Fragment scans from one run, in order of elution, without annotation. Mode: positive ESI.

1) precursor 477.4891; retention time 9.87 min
135.0101   70 / 176.1192   43 / 180.1481   49 / 207.1035   73 / 228.2713   51 / 259.1270   64 / 274.1470   44 / 278.1879   48 / 311.2953   46 / 321.2354   44 / 324.2167   51 / 340.1808   50 / 365.1885   45 / 371.2483   50 / 406.3280   57 / 459.2735   100 / 462.2823   61 / 475.3627   55

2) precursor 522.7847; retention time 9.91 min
184.8860   28 / 223.1414   23 / 227.0464   24 / 243.1444   23 / 270.3192   100 / 271.3156   33 / 304.9592   22 / 308.2344   26 / 320.8621   22 / 353.3047   22 / 389.8607   23 / 424.9026   26 / 453.3338   28 / 454.3423   22 / 458.7381   24 / 481.2903   23 / 508.5392   26 / 520.5771   43

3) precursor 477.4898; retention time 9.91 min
150.9433   39 / 153.0523   100 / 177.1374   53 / 194.2069   38 / 207.1037   44 / 211.2132   42 / 242.2826   44 / 252.8710   39 / 253.0723   41 / 254.1415   45 / 365.1880   70 / 384.8669   46 / 417.2994   41 / 441.2597   41 / 441.3220   52 / 475.1074   38 / 475.2067   41 / 475.3012   47

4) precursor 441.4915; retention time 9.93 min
158.9632   71 / 226.9471   78 / 275.8199   93 / 303.1479   64 / 306.8803   74 / 371.1649   91 / 375.0267   71 / 388.3961   90 / 390.2414   72 / 393.7636   71 / 401.2738   74 / 423.4149   66 / 438.2878   67 / 438.4962   67 / 439.2503   64 / 439.3328   100 / 439.3869   57 / 439.7471   62

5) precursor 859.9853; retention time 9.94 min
189.0887   10 / 200.9491   9 / 327.2406   10 / 327.3414   11 / 364.9300   11 / 375.2464   9 / 410.4625   22 / 437.9422   13 / 441.3318   100 / 442.3331   35 / 443.3475   9 / 446.1085   12 / 567.2388   10 / 580.3515   9 / 755.3121   9 / 784.6918   11 / 844.4332   11 / 855.6825   9

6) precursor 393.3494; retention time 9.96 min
127.0995   67 / 151.0754   76 / 214.9224   69 / 223.0196   80 / 236.9171   72 / 306.1558   70 / 346.7896   72 / 349.1913   100 / 391.2740   56

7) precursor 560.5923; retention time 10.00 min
121.0600   21 / 147.1152   21 / 158.9667   28 / 160.1146   25 / 207.0964   31 / 215.0890   20 / 253.9293   21 / 265.9745   23 / 288.9260   21 / 305.1716   35 / 316.1419   26 / 369.2081   23 / 388.2489   35 / 422.8875   21 / 492.2797   22 / 557.4305   23 / 558.3770   100 / 558.5569   26

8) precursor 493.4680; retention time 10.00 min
184.8817   73 / 215.7870   100 / 229.0721   98 / 242.2798   90 / 243.0579   98 / 270.3160   53 / 288.9238   88 / 359.2207   73 / 381.0590   69 / 452.4908   76 / 453.3357   80 / 464.5062   73 / 475.3505   74 / 490.2289   78 / 491.2471   71 / 491.3353   80 / 491.5206   86

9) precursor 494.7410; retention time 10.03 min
158.9634   46 / 205.1128   24 / 225.1556   24 / 226.9501   100 / 288.9374   29 / 294.9381   44 / 362.9245   41 / 362.9565   24 / 408.7809   27 / 429.3239   30 / 437.2226   24 / 449.1951   44 / 454.3381   49 / 456.3253   25 / 463.2720   29 / 489.8323   26 / 491.2938   27 / 492.5426   68

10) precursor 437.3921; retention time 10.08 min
149.0237   64 / 167.0285   83 / 184.8834   81 / 199.0932   83 / 252.8748   100 / 253.8691   95 / 374.2724   98 / 375.2701   98 / 388.8439   83 / 395.1119   88 / 434.2801   91 / 435.1729   98 / 435.2611   98 / 435.3164   95

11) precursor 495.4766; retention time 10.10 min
127.0346   18 / 206.8835   18 / 226.9523   100 / 242.3076   17 / 270.3158   17 / 294.9364   37 / 306.1386   19 / 324.1597   19 / 336.8130   17 / 420.2643   17 / 437.2267   18 / 453.4925   18 / 453.7806   20 / 454.3762   18 / 492.5343   37 / 493.3193   20 / 493.4502   17 / 493.5417   31

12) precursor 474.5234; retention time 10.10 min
132.9879   16 / 147.1368   16 / 153.0607   16 / 200.9570   18 / 249.0662   76 / 250.0672   20 / 251.0771   17 / 305.1308   63 / 306.1359   30 / 330.9808   16 / 336.9226   15 / 361.1919   40 / 362.1965   20 / 363.2028   21 / 363.2332   22 / 417.2534   100 / 418.2609   30 / 419.2558   16

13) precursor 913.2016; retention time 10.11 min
226.9560   6 / 413.2731   5 / 495.2965   6 / 522.5966   100 / 523.5992   56 / 524.6000   14 / 525.3879   5

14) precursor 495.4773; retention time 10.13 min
109.1054   38 / 130.0055   27 / 158.9668   29 / 226.9498   100 / 242.2921   29 / 246.7947   26 / 291.1365   27 / 347.8282   26 / 362.9225   42 / 363.9275   45 / 430.9089   23 / 453.4773   24 / 458.4828   24 / 463.2758   38 / 463.8014   26 / 492.5514   30 / 493.3181   25 / 493.5416   25

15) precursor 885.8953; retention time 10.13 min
226.9508   11 / 281.9478   4 / 299.0565   5 / 302.1477   5 / 362.9331   6 / 413.2659   32 / 414.2661   11 / 472.9021   4 / 475.0161   5 / 492.5480   8 / 494.5644   18 / 495.2995   100 / 495.5688   10 / 496.3028   49 / 496.3655   5 / 496.5645   8 / 497.3026   7 / 551.3244   5

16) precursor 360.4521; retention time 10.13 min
158.9622   100 / 159.9660   41 / 195.0593   44 / 195.1232   29 / 226.9527   63 / 227.9529   61 / 284.9731   28 / 305.1436   30 / 317.1615   30

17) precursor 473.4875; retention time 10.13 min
109.1013   20 / 135.0056   19 / 153.0582   21 / 172.1141   20 / 173.1191   26 / 239.0876   19 / 249.0677   32 / 304.1121   18 / 305.1306   33 / 306.8876   18 / 361.1899   26 / 362.2289   18 / 383.3267   19 / 417.2498   100 / 418.2574   25 / 425.8673   21 / 471.1023   48 / 473.4895   28

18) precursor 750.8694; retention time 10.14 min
226.9554   4 / 301.1400   13 / 302.1434   4 / 360.3286   5 / 413.2658   100 / 414.2702   34

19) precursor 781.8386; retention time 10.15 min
158.9582   8 / 294.9344   5 / 301.1422   7 / 309.9977   7 / 360.3223   9 / 391.2805   98 / 392.2844   24 / 393.2774   15 / 413.2652   100 / 414.2670   47 / 415.2679   10 / 441.2931   15 / 445.3356   6 / 447.2988   9 / 545.2574   6 / 646.8256   6 / 777.5715   7 / 778.5330   6

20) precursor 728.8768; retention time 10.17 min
279.1573   5 / 391.2807   100 / 392.2827   20 / 393.2874   7

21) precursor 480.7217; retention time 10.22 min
158.9634   56 / 177.1085   59 / 226.2527   50 / 242.2829   94 / 256.3001   54 / 272.3218   51 / 284.3488   48 / 301.9058   48 / 311.0640   49 / 325.3324   52 / 347.9063   48 / 355.1703   56 / 365.1852   50 / 402.0360   51 / 413.0912   49 / 441.3079   100 / 442.2950   51 / 446.7818   48

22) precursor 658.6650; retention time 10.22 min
149.1228   30 / 162.9115   33 / 212.1457   29 / 226.9557   51 / 246.1469   100 / 252.8783   52 / 256.1323   82 / 274.1425   70 / 292.1524   55 / 343.1975   30 / 374.1558   39 / 408.9037   27 / 428.2691   27 / 486.2819   43 / 487.2857   42 / 546.3025   35 / 577.5513   28 / 598.4007   51

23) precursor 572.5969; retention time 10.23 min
174.1261   30 / 184.1147   29 / 202.1237   57 / 219.1410   29 / 226.9547   31 / 230.1169   31 / 248.1260   100 / 274.1342   30 / 283.2575   28 / 367.2110   24 / 400.2408   38 / 401.2464   49 / 427.2978   27 / 460.2615   46 / 529.4369   26 / 569.3137   51 / 569.4265   28 / 570.3170   69

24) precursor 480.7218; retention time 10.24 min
158.9626   100 / 210.1246   52 / 223.0555   73 / 228.2686   59 / 242.2819   89 / 256.2973   49 / 260.1181   56 / 279.7803   60 / 279.8669   63 / 300.9419   49 / 313.0501   65 / 393.1523   60 / 411.2180   69 / 411.3741   62 / 417.3446   64 / 474.3054   86 / 478.2529   60 / 478.7853   54

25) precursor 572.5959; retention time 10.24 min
172.1153   32 / 175.1131   36 / 177.1323   29 / 202.1194   53 / 220.1345   34 / 226.9537   37 / 242.9213   26 / 248.1277   54 / 266.1372   86 / 296.9921   29 / 318.1795   31 / 400.2493   47 / 437.2184   30 / 460.2678   45 / 512.3765   55 / 566.5384   31 / 569.3133   100 / 570.3162   49

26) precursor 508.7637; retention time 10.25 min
171.0596   71 / 226.9567   62 / 261.1236   73 / 265.9724   73 / 271.3212   62 / 287.1609   100 / 306.8889   59 / 371.8164   84 / 421.2268   59 / 423.1862   73 / 433.3699   62 / 437.2434   83 / 438.2298   60 / 463.3274   60 / 465.3427   60 / 470.7411   78 / 505.2604   78 / 506.5685   75

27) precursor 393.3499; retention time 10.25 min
149.0266   64 / 167.0340   62 / 191.0642   41 / 226.9507   91 / 256.0009   49 / 256.9601   43 / 327.2303   44 / 340.2804   43 / 362.6912   60 / 370.9958   47 / 375.2700   43 / 391.2410   45 / 391.2815   100

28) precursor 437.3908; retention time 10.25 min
130.0850   93 / 162.9953   62 / 184.8904   59 / 197.1270   66 / 228.0221   61 / 233.0708   87 / 233.1772   69 / 253.8881   64 / 259.0761   79 / 289.0252   66 / 299.9693   62 / 304.9769   84 / 315.1767   69 / 320.8579   61 / 322.8571   100 / 371.1567   67 / 435.2028   59 / 435.2348   41

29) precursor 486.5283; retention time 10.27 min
157.1022   70 / 158.9633   78 / 184.8903   59 / 199.0930   81 / 210.1130   62 / 220.9237   58 / 226.9493   98 / 229.1081   72 / 261.1106   64 / 284.2715   74 / 323.1430   59 / 348.1697   71 / 374.2284   98 / 412.0280   83 / 415.1359   64 / 420.8641   67 / 483.2674   100 / 484.3031   68

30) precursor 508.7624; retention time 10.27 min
135.0796   72 / 172.1178   67 / 200.9476   91 / 226.9460   63 / 236.1674   100 / 259.1016   54 / 271.3178   60 / 276.1541   72 / 284.3352   76 / 292.9047   54 / 306.8865   67 / 371.8316   66 / 439.2427   58 / 439.3345   63 / 471.7950   60 / 476.2790   73 / 506.5671   58 / 507.2077   75

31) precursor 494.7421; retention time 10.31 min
158.9615   17 / 205.0675   17 / 211.1444   20 / 226.9539   100 / 243.3002   22 / 288.9241   32 / 353.0850   17 / 353.2159   17 / 357.1385   19 / 362.9250   32 / 373.2111   21 / 428.2861   19 / 441.0052   19 / 456.3174   22 / 464.7469   18 / 492.3117   18 / 492.5467   22 / 493.2155   25

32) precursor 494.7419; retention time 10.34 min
158.9661   29 / 226.9512   100 / 240.2678   30 / 242.2936   37 / 294.9418   27 / 308.2770   28 / 323.2758   29 / 357.7704   27 / 357.8871   32 / 362.9229   79 / 379.8018   36 / 403.1863   29 / 452.5038   28 / 454.4064   28 / 463.2795   43 / 472.1933   29 / 491.2997   29 / 492.5508   34

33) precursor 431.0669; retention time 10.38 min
109.0971   5 / 158.9628   11 / 177.1613   5 / 184.8889   8 / 201.1704   7 / 226.9503   100 / 229.1652   6 / 261.1491   6 / 294.9406   7 / 311.2981   11 / 340.1443   5 / 353.3198   6 / 362.9289   10 / 393.3481   11 / 411.3596   15 / 428.7341   5 / 429.3165   20 / 429.3713   14

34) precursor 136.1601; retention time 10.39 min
93.0532   21 / 94.0598   19 / 106.0652   43 / 107.0718   34 / 116.0637   15 / 117.9622   15 / 120.0776   32 / 121.0864   100 / 134.0925   18

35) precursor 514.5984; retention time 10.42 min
108.0811   52 / 158.9610   66 / 226.9508   86 / 241.1043   57 / 243.9428   57 / 269.9693   57 / 307.9100   66 / 319.1387   49 / 362.8959   61 / 435.2403   68 / 470.3312   58 / 471.1110   60 / 483.7562   57 / 511.3728   52 / 511.5652   52 / 511.8165   57 / 512.4070   100 / 512.5416   51

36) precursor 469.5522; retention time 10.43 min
128.1428   27 / 129.9874   25 / 171.0571   25 / 184.8878   30 / 197.9717   26 / 200.9562   24 / 247.8902   25 / 265.9557   23 / 297.2426   23 / 303.1172   30 / 400.9078   25 / 424.4439   23 / 427.2779   100 / 452.1438   23 / 466.2877   27 / 466.5371   84 / 467.2389   76 / 467.3443   51

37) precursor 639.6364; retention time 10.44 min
226.9471   59 / 232.9882   35 / 265.1650   35 / 270.1557   33 / 283.2601   100 / 295.2082   35 / 365.9462   38 / 372.9070   46 / 392.6554   39 / 424.4931   34 / 431.9338   42 / 502.9284   34 / 569.3247   80 / 575.3729   41 / 583.9100   33 / 629.4344   33 / 634.6823   34 / 637.4667   44

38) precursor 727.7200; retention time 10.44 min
158.9635   37 / 165.0494   37 / 209.0387   42 / 216.0999   41 / 226.9454   100 / 288.9306   39 / 294.9382   37 / 341.2098   46 / 362.9297   37 / 407.2558   39 / 456.8355   63 / 464.9438   37 / 645.4304   36 / 657.3800   52 / 685.4319   58 / 686.4330   38 / 687.5084   36 / 724.9771   40

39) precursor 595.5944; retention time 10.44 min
147.9950   67 / 158.9623   94 / 226.9487   100 / 245.1004   57 / 270.1786   54 / 279.0919   61 / 330.1959   52 / 348.2554   61 / 395.2384   52 / 411.9193   59 / 430.9088   80 / 459.2717   57 / 520.4601   85 / 525.2894   72 / 529.8309   71 / 552.6899   58 / 563.3271   57 / 593.5176   71

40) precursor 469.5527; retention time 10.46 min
129.9856   21 / 172.1141   20 / 228.2384   20 / 240.2644   20 / 242.2796   21 / 265.9582   28 / 266.9630   20 / 268.9565   26 / 401.9201   22 / 427.1865   20 / 427.2782   54 / 428.2853   38 / 429.2825   21 / 455.2460   21 / 466.5393   100 / 467.2645   25 / 467.3379   71 / 467.5365   55

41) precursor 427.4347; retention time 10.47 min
158.9623   11 / 184.8903   7 / 215.8366   7 / 226.9494   37 / 257.1291   6 / 259.0408   6 / 311.2569   6 / 311.2885   6 / 312.2899   6 / 359.1412   6 / 362.9268   6 / 371.3713   10 / 424.2919   8 / 424.4461   11 / 424.4855   14 / 425.1931   6 / 425.3585   100 / 425.4927   14

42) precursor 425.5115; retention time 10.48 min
135.1143   62 / 145.1008   65 / 172.1675   54 / 184.8904   57 / 218.9289   66 / 219.7688   69 / 239.1492   71 / 240.1535   54 / 257.0973   59 / 296.3275   54 / 314.8588   57 / 332.1657   51 / 333.3055   63 / 354.8927   57 / 379.9643   66 / 385.2382   77 / 423.1815   65 / 423.2337   100

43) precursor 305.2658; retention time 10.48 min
181.8724   30 / 195.0788   42 / 226.9626   37 / 277.1537   32 / 283.1989   36 / 303.1065   57 / 303.1465   100 / 303.1823   59

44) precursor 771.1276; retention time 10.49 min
158.9647   18 / 226.9495   100 / 226.9866   11 / 294.9370   17 / 362.9295   32 / 430.9109   31 / 431.9116   23 / 445.1555   11 / 447.8970   10 / 472.8849   10 / 498.9014   16 / 504.9562   10 / 566.8917   27 / 634.8777   38 / 636.8771   10 / 702.8517   11 / 740.4461   11 / 769.4916   10

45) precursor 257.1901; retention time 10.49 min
174.1129   91 / 187.0559   86 / 189.0780   95 / 200.9702   100 / 214.1240   82 / 219.2058   82 / 241.1505   91

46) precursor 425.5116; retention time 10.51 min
112.0852   80 / 171.0646   62 / 185.1879   59 / 194.1570   61 / 203.1877   54 / 203.9088   67 / 214.2578   72 / 235.1927   46 / 239.1428   89 / 240.2118   44 / 258.2757   59 / 279.9098   49 / 308.8566   51 / 342.9685   48 / 357.1460   32 / 423.2255   100 / 423.3311   42 / 423.7794   46

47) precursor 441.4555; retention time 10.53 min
171.0124   62 / 175.0117   77 / 226.9459   53 / 227.0521   58 / 238.9180   73 / 271.1665   97 / 275.1129   100 / 283.1620   42 / 306.8919   52 / 315.1600   36 / 362.3569   55 / 367.9655   55 / 435.9825   56 / 438.2451   57 / 438.5024   36 / 439.2393   51 / 439.2769   35 / 439.3378   56

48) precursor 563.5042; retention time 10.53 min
158.9647   29 / 226.9508   41 / 294.3192   25 / 294.9399   44 / 362.9217   100 / 430.9142   73 / 434.2463   35 / 435.2550   30 / 447.2127   41 / 461.2394   26 / 529.3176   25 / 529.8112   42 / 535.2647   30 / 535.2935   42 / 560.3495   32 / 561.3362   32 / 561.3975   37 / 561.6220   25

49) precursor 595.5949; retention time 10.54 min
140.9608   47 / 158.9640   71 / 159.9707   56 / 166.0860   41 / 184.8881   72 / 186.8895   49 / 217.0804   47 / 226.9487   75 / 282.3217   39 / 294.9272   39 / 313.2184   43 / 388.8535   39 / 392.9344   48 / 456.8334   40 / 492.5478   38 / 525.2856   100 / 579.0286   39 / 593.2723   54

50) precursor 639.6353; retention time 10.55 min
158.9649   40 / 226.9559   100 / 243.1004   32 / 243.9419   32 / 261.1324   30 / 265.9585   34 / 283.2617   97 / 305.1010   30 / 312.2925   34 / 367.2517   30 / 396.8883   31 / 467.2791   39 / 486.9107   32 / 569.3144   44 / 570.3062   36 / 571.2780   32 / 637.3943   52 / 637.4682   30

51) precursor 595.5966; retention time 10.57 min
111.0425   34 / 121.1056   32 / 184.8870   32 / 252.8831   43 / 297.0425   41 / 319.1411   32 / 320.8635   56 / 442.8730   32 / 490.1654   33 / 504.2438   40 / 525.2849   59 / 527.2488   37 / 527.2853   33 / 592.3976   46 / 593.2748   43 / 593.3508   72 / 593.4064   100 / 593.5097   71

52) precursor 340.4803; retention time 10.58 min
103.0393   67 / 131.1327   90 / 135.0004   52 / 173.8968   57 / 177.1103   78 / 206.0819   52 / 224.0749   65 / 240.2307   54 / 254.9405   55 / 270.9758   55 / 275.1188   67 / 295.1793   70 / 306.1163   87 / 338.1512   57 / 338.2293   61 / 338.2812   57 / 338.3411   70 / 338.3690   100

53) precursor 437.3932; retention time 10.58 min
165.0128   49 / 184.8888   100 / 186.8863   56 / 216.9215   70 / 249.0714   56 / 252.8791   47 / 300.9731   68 / 301.2097   49 / 301.9527   57 / 315.1398   53 / 320.8611   48 / 320.8884   56 / 350.8876   51 / 362.6855   76 / 374.2730   51 / 379.0669   68 / 410.9000   57 / 434.2795   56

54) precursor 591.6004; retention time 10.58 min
87.9796   25 / 173.0770   72 / 174.0806   65 / 174.9349   28 / 175.0864   25 / 184.8865   29 / 235.1339   28 / 252.8788   28 / 308.3520   24 / 344.9453   28 / 390.2007   26 / 453.8736   26 / 479.2511   25 / 525.2850   97 / 551.3218   29 / 589.3354   31 / 589.4090   27 / 589.4456   100

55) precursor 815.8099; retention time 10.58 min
158.9643   60 / 226.9487   100 / 268.9911   71 / 295.9422   78 / 329.2403   60 / 361.3301   72 / 362.9289   75 / 409.3163   82 / 441.2888   65 / 473.1206   71 / 480.5529   62 / 541.8871   60 / 548.9089   72 / 579.8701   68 / 723.4845   79 / 734.4552   69 / 745.4084   68 / 795.8880   93

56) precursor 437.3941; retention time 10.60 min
127.1416   75 / 162.0152   72 / 173.0789   86 / 184.8921   65 / 226.9554   100 / 229.2243   72 / 231.0476   88 / 252.8726   75 / 287.1491   79 / 301.1301   72 / 320.8590   65 / 321.8763   84 / 324.3335   65 / 371.1661   67 / 425.3396   68 / 434.2855   54 / 435.7609   81

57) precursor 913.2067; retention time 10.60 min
226.9500   10 / 234.2253   4 / 329.8830   4 / 374.8902   5 / 494.5626   100 / 495.5662   54 / 496.5704   15 / 497.5658   5 / 522.8021   4 / 551.7187   4 / 604.8683   4 / 746.4808   4 / 781.5811   5

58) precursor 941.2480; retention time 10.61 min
135.0072   5 / 158.9631   14 / 226.9505   6 / 279.1433   5 / 300.9678   5 / 362.9245   6 / 395.0066   5 / 442.8659   5 / 464.8852   5 / 475.0830   5 / 495.4430   5 / 520.5724   5 / 522.5960   100 / 522.6883   5 / 523.5984   81 / 524.6066   14 / 566.8845   8 / 589.5265   5

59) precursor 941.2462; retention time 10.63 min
158.9647   8 / 226.9483   14 / 294.9468   4 / 352.1784   4 / 362.9295   6 / 430.9113   6 / 469.2763   5 / 495.5643   4 / 498.8975   9 / 522.5955   100 / 523.5983   41 / 524.6010   11 / 526.3664   4 / 566.8901   5 / 690.8008   4

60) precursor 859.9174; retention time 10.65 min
441.2963   100 / 442.3005   36

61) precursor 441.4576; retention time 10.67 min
129.9845   6 / 181.0513   8 / 183.1026   6 / 187.0577   7 / 223.9945   7 / 243.0070   8 / 262.8841   9 / 306.8897   13 / 315.1615   7 / 316.1615   6 / 329.1644   6 / 429.4331   8 / 438.2310   13 / 438.5010   100 / 439.2268   10 / 439.2542   16 / 439.2936   7 / 439.5062   47

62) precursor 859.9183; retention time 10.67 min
315.1573   4 / 438.5045   5 / 439.5030   5 / 441.2968   100 / 442.3005   33 / 443.3041   9

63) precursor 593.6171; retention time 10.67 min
121.0725   20 / 166.0573   20 / 173.0770   100 / 195.1279   22 / 213.0732   35 / 282.3042   28 / 311.2906   20 / 336.7603   22 / 388.8506   39 / 390.8456   25 / 421.2582   25 / 456.8342   26 / 457.8277   34 / 524.3642   20 / 525.1847   22 / 525.2839   44 / 533.3810   34 / 591.3866   42

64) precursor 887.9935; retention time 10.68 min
209.0059   4 / 226.9504   13 / 265.9548   8 / 347.0773   5 / 362.9205   8 / 403.2838   6 / 441.2950   100 / 442.2996   22 / 443.2929   6 / 444.3182   5 / 451.1180   5 / 469.3004   5 / 469.3641   23 / 470.3651   13 / 494.5625   12 / 494.7438   5 / 496.5646   8 / 517.8730   5

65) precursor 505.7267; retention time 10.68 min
140.0759   17 / 144.0700   17 / 158.9651   33 / 171.0746   22 / 184.8891   16 / 198.9714   17 / 226.9501   20 / 270.3276   18 / 320.8795   40 / 331.1784   17 / 437.2317   64 / 439.1490   24 / 441.2968   100 / 447.2844   15 / 459.2038   16 / 469.3654   42 / 483.4123   18 / 503.2894   44

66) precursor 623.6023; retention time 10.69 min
189.0853   62 / 217.1033   74 / 232.9876   70 / 243.2055   79 / 264.9304   64 / 303.0948   67 / 311.2976   74 / 320.9632   70 / 321.8658   67 / 340.3558   70 / 356.1629   69 / 375.1949   77 / 472.9043   74 / 581.4801   100 / 600.2772   80 / 620.3998   82 / 621.4351   64 / 621.8856   79

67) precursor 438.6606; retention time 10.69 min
184.0763   73 / 184.8953   69 / 195.2339   61 / 209.0351   61 / 242.2867   77 / 304.9308   66 / 315.1606   100 / 340.3968   62 / 349.2724   66 / 353.2367   62 / 393.2142   69 / 407.2183   79 / 414.7335   62 / 433.4473   68 / 434.1556   66 / 434.3426   90 / 435.7621   72 / 436.2233   69

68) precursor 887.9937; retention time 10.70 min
149.1272   7 / 226.9494   15 / 235.1130   7 / 330.1695   7 / 343.2259   6 / 354.3746   6 / 362.9247   9 / 441.2953   100 / 442.3008   29 / 443.3144   11 / 447.3316   7 / 447.8999   6 / 466.5209   6 / 469.2945   7 / 469.3641   33 / 482.7660   6 / 494.5678   11 / 634.8837   8

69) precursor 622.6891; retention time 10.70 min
111.0404   50 / 129.9883   64 / 184.8871   56 / 240.1990   63 / 252.8737   50 / 261.1200   50 / 296.1516   52 / 301.9568   58 / 338.3403   61 / 352.8927   91 / 430.9123   79 / 441.2903   87 / 556.3524   59 / 582.4664   54 / 607.6873   51 / 619.3951   89 / 620.4023   84 / 620.4418   100

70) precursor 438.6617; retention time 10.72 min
171.0072   62 / 183.2082   63 / 196.1862   97 / 214.2481   100 / 216.2603   69 / 221.1275   81 / 289.1125   72 / 303.0022   58 / 315.1584   98 / 413.9603   65 / 436.3608   57

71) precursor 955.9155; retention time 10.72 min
226.9556   56 / 227.9465   51 / 228.9541   54 / 342.1801   67 / 362.9322   54 / 376.3455   51 / 406.1942   49 / 425.2140   67 / 441.2921   73 / 442.8736   58 / 444.2901   57 / 464.8825   51 / 494.5621   100 / 522.5915   89 / 586.9467   49 / 607.8251   52 / 651.8900   49 / 752.2029   61

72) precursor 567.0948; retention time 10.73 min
98.0970   19 / 133.0863   20 / 158.9622   50 / 216.9187   17 / 219.1936   18 / 226.9492   100 / 294.9392   40 / 305.1570   17 / 362.9293   73 / 429.1746   16 / 430.9118   35 / 432.9258   15 / 479.2794   15 / 532.3472   17 / 563.4958   22 / 564.3560   40 / 565.3196   17 / 565.3814   20

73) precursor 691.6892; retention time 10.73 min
205.0853   21 / 206.0895   22 / 223.0945   20 / 226.9491   19 / 251.0919   100 / 252.0957   35 / 279.1610   25 / 311.2880   20 / 325.1639   24 / 360.2305   18 / 505.3130   17 / 519.2906   57 / 520.3091   23 / 579.3783   20 / 631.4174   20 / 632.4457   22 / 689.4114   27 / 689.4933   40

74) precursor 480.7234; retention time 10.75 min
107.9712   11 / 167.0309   27 / 203.1080   12 / 226.9530   10 / 270.3004   10 / 276.9509   13 / 296.9089   10 / 330.8533   10 / 384.2380   10 / 385.0849   9 / 433.2817   11 / 435.8286   12 / 441.0410   10 / 441.2986   100 / 442.2979   37 / 443.2999   10 / 474.7938   12 / 478.8174   13

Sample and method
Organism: Cyanobacteria
Acquired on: maXis
Preparation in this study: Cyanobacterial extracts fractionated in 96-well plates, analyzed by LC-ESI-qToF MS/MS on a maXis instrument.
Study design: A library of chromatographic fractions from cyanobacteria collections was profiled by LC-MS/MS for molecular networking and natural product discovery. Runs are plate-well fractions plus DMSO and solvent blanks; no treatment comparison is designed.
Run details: method: LC-ESI-qToF MS/MS, maXis
Data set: Cyanobacteria
MassIVE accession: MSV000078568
